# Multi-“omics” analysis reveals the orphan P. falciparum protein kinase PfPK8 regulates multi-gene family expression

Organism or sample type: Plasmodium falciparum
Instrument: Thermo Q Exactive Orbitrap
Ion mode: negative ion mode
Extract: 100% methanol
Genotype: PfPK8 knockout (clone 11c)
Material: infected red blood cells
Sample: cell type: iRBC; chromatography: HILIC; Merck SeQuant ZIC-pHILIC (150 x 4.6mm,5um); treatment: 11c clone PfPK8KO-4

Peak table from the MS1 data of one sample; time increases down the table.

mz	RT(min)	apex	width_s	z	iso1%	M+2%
482.166	14.73	5.3e4	11	-	-	-
114.020	14.74	3.4e5	14	-	-	-
133.027	14.74	2.8e5	13	-	-	-
496.241	14.74	2.4e5	14	1	27	-
354.072	14.74	2.4e5	9	-	-	-
456.066	14.74	2.1e5	8	-	-	-
972.207	14.74	1.5e5	11	-	-	-
947.304	14.74	1.4e5	6	-	-	-
764.237	14.74	1.2e5	5	-	-	-
653.182	14.74	1.0e5	6	-	-	-
337.078	14.74	1.0e5	10	-	-	-
678.226	14.74	9.3e4	6	-	-	-
786.216	14.74	7.9e4	6	-	-	-
495.042	14.74	7.6e4	6	-	-	-
811.263	14.74	6.0e4	5	-	-	-
103.004	14.74	5.5e4	7	-	-	-
789.140	14.76	3.3e5	11	1	24	-
229.012	14.76	1.9e5	13	-	-	-
154.027	14.76	1.5e5	11	-	-	-
1130.369	14.76	8.2e4	4	-	-	-
853.241	14.76	7.6e4	8	-	-	-
303.536	14.76	7.1e4	8	-	-	-
154.078	14.76	6.4e4	12	-	-	-
257.239	14.76	5.8e4	12	-	-	-
814.266	14.77	3.9e5	7	1	28	-
112.994	14.77	1.9e5	21	-	-	-
132.011	14.77	1.8e5	11	-	-	-
117.027	14.77	1.5e5	12	-	-	-
219.175	14.77	9.5e4	7	-	-	-
99.009	14.77	8.0e4	13	-	-	-
154.076	14.77	7.6e4	24	-	-	-
362.122	14.77	6.5e4	9	-	-	-
250.145	14.77	6.3e4	23	-	-	-
1155.273	14.77	6.2e4	9	-	-	-
415.231	14.77	5.8e4	12	-	-	-
171.066	14.77	5.7e4	11	-	-	-
639.132	14.79	1.3e5	9	-	-	-
1180.400	14.79	5.8e4	4	-	-	-
681.228	14.81	4.3e5	9	1	27	-
337.128	14.81	3.5e5	18	1	8	-
132.047	14.81	2.9e5	12	-	-	-
609.087	14.81	1.9e5	13	1	31	-
997.330	14.81	1.2e5	8	-	-	-
498.162	14.81	8.9e4	9	-	-	-
861.292	14.81	7.3e4	5	-	-	-
242.080	14.81	5.9e4	5	-	-	-
545.188	14.81	5.8e4	6	-	-	-
200.069	14.82	4.2e5	11	-	-	-
167.035	14.82	3.7e5	13	-	-	-
112.995	14.82	1.6e5	14	-	-	-
346.055	14.82	1.5e5	13	-	-	-
226.048	14.82	1.2e5	14	-	-	-
822.199	14.82	9.9e4	9	-	-	-
1047.363	14.82	9.4e4	10	-	-	-
728.254	14.82	9.2e4	4	-	-	-
300.086	14.82	6.9e4	9	-	-	-
453.335	14.82	6.5e4	8	-	-	-
726.242	14.82	6.0e4	9	-	-	-
445.090	14.82	5.9e4	6	-	-	-
185.082	14.82	5.6e4	5	-	-	-
132.044	14.84	4.5e5	9	-	-	-
111.020	14.84	3.5e5	464	-	-	-
123.993	14.84	1.7e5	13	-	-	-
864.293	14.84	1.6e5	9	-	-	-
218.103	14.84	1.2e5	11	-	-	-
96.977	14.84	1.1e5	14	-	-	-
98.974	14.84	1.1e5	10	-	-	-
279.232	14.84	1.0e5	9	-	-	-
129.019	14.84	9.5e4	15	-	-	-
296.051	14.84	7.2e4	8	-	-	-
149.033	14.84	7.1e4	9	-	-	-
520.194	14.84	6.5e4	5	-	-	-
175.025	14.84	5.3e4	10	-	-	-
95.961	14.85	4.1e5	13	-	-	-
731.257	14.85	3.2e5	8	-	-	-
280.022	14.85	1.8e5	13	-	-	-
218.035	14.85	8.4e4	9	-	-	-
610.192	14.85	8.2e4	8	-	-	-
199.109	14.85	7.4e4	10	-	-	-
1097.390	14.85	6.6e4	4	-	-	-
703.262	14.85	6.5e4	12	-	-	-
760.206	14.85	5.1e4	8	-	-	-
134.047	14.85	4.7e4	8	-	-	-
506.094	14.87	4.6e5	13	1	17	-
244.085	14.87	4.2e5	12	-	-	-
148.531	14.87	3.2e5	11	-	-	-
96.976	14.87	2.2e5	13	-	-	-
244.025	14.87	2.0e5	8	-	-	-
182.076	14.87	2.0e5	11	-	-	-
481.136	14.87	1.7e5	13	-	-	-
914.324	14.87	1.2e5	6	-	-	-
449.107	14.87	9.2e4	11	-	-	-
182.037	14.87	9.0e4	9	-	-	-
411.130	14.87	8.6e4	10	-	-	-
1055.294	14.87	7.0e4	6	-	-	-
161.010	14.87	6.5e4	5	-	-	-
1005.265	14.87	6.2e4	8	-	-	-
193.123	14.87	5.9e4	11	-	-	-
294.157	14.87	5.8e4	7	-	-	-
793.259	14.87	5.5e4	9	-	-	-
214.145	14.87	4.8e4	21	-	-	-
96.962	14.89	2.1e5	12	-	-	-
112.977	14.89	2.0e5	30	-	-	-
689.160	14.89	1.8e5	11	1	28	-
792.155	14.89	1.0e5	14	-	-	-
184.063	14.89	1.0e5	12	-	-	-
426.165	14.89	8.7e4	13	-	-	-
154.048	14.89	8.6e4	6	-	-	-
1060.393	14.89	5.8e4	6	-	-	-
145.045	14.90	1.3e5	13	-	-	-
872.227	14.90	1.3e5	10	-	-	-
135.030	14.90	5.7e4	6	-	-	-
810.238	14.92	9.5e4	7	-	-	-
303.049	14.92	7.5e4	12	-	-	-
325.125	14.92	7.5e4	8	-	-	-
716.243	14.92	5.1e4	6	-	-	-
511.194	14.93	4.7e5	9	1	19	-
487.306	14.93	3.5e5	14	1	28	30
694.260	14.93	3.5e5	9	1	32	-
217.083	14.93	2.6e5	11	-	-	-
877.328	14.93	1.7e5	8	-	-	-
627.170	14.93	1.1e5	7	-	-	-
300.049	14.93	9.2e4	13	-	-	-
132.868	14.93	6.7e4	8	-	-	-
302.147	14.93	5.7e4	5	-	-	-
148.033	14.93	5.1e4	13	-	-	-
345.010	14.93	5.1e4	11	-	-	-
259.022	14.95	3.7e5	12	-	-	-
444.104	14.95	2.4e5	11	-	-	-
300.132	14.95	1.7e5	9	-	-	-
840.328	14.95	8.9e4	6	-	-	-
585.074	14.95	6.9e4	10	-	-	-
363.098	14.95	5.5e4	11	-	-	-
657.263	14.97	1.1e5	6	-	-	-
597.396	14.97	9.2e4	8	1	21	-
193.072	14.97	6.6e4	20	-	-	-
533.176	14.97	6.5e4	9	-	-	-
327.141	14.97	5.9e4	6	-	-	-
679.245	14.97	4.9e4	3	-	-	-
167.044	14.98	2.4e5	10	-	-	-
313.113	14.98	1.9e5	7	-	-	-
146.059	14.98	1.6e5	11	-	-	-
523.083	14.98	8.2e4	7	-	-	-
496.179	14.98	6.2e4	5	-	-	-
713.476	14.98	5.5e4	8	-	-	-
474.196	14.98	5.3e4	6	-	-	-
447.173	14.98	4.9e4	8	-	-	-
109.041	14.98	4.8e4	7	-	-	-
274.104	15.00	3.9e5	13	1	12	-
358.139	15.00	1.4e5	8	-	-	-
351.109	15.00	8.4e4	10	-	-	-
541.205	15.00	7.1e4	6	-	-	-
700.167	15.00	6.7e4	6	-	-	-
265.021	15.00	6.2e4	10	-	-	-
283.020	15.00	5.3e4	9	-	-	-
596.080	15.00	4.9e4	7	-	-	-
145.050	15.02	4.0e5	5	-	-	-
321.130	15.02	2.4e5	13	-	-	-
145.077	15.02	2.2e5	8	-	-	-
261.008	15.02	1.3e5	12	-	-	-
261.075	15.02	8.6e4	14	-	-	-
480.103	15.02	7.2e4	10	-	-	-
214.048	15.02	6.2e4	9	-	-	-
339.015	15.02	5.3e4	6	-	-	-
584.234	15.02	5.1e4	6	-	-	-
795.191	15.02	5.1e4	5	-	-	-
663.171	15.02	5.1e4	5	-	-	-
341.109	15.03	1.0e5	13	-	-	-
277.115	15.03	6.1e4	8	-	-	-
402.199	15.05	2.2e5	14	1	20	-
612.123	15.05	2.0e5	10	1	19	-
372.118	15.05	1.7e5	10	-	-	-
517.099	15.05	1.6e5	9	-	-	-
299.097	15.05	6.5e4	8	-	-	-
168.991	15.07	3.3e5	12	-	-	-
314.112	15.07	2.4e5	16	-	-	-
192.991	15.07	2.0e5	13	-	-	-
412.149	15.07	1.1e5	15	-	-	-
633.171	15.07	8.1e4	9	1	26	-
428.997	15.07	7.7e4	7	-	-	-
460.055	15.07	4.7e4	10	-	-	-
764.099	15.08	9.2e4	8	-	-	-
138.980	15.08	9.0e4	7	-	-	-
344.122	15.08	5.8e4	9	-	-	-
669.076	15.08	4.9e4	7	-	-	-
154.015	15.10	1.1e5	11	-	-	-
524.092	15.10	9.6e4	8	-	-	-
466.087	15.10	8.7e4	9	-	-	-
315.012	15.10	5.8e4	9	-	-	-
258.038	15.11	2.6e5	14	-	-	-
384.099	15.11	1.9e5	13	-	-	-
379.110	15.11	1.3e5	9	-	-	-
612.029	15.11	8.2e4	7	-	-	-
359.050	15.11	6.4e4	8	-	-	-
554.984	15.11	5.7e4	7	-	-	-
451.040	15.11	5.5e4	9	-	-	-
157.087	15.11	5.4e4	11	-	-	-
480.055	15.11	5.2e4	11	-	-	-
145.026	15.13	4.0e5	8	-	-	-
197.022	15.13	2.8e5	13	-	-	-
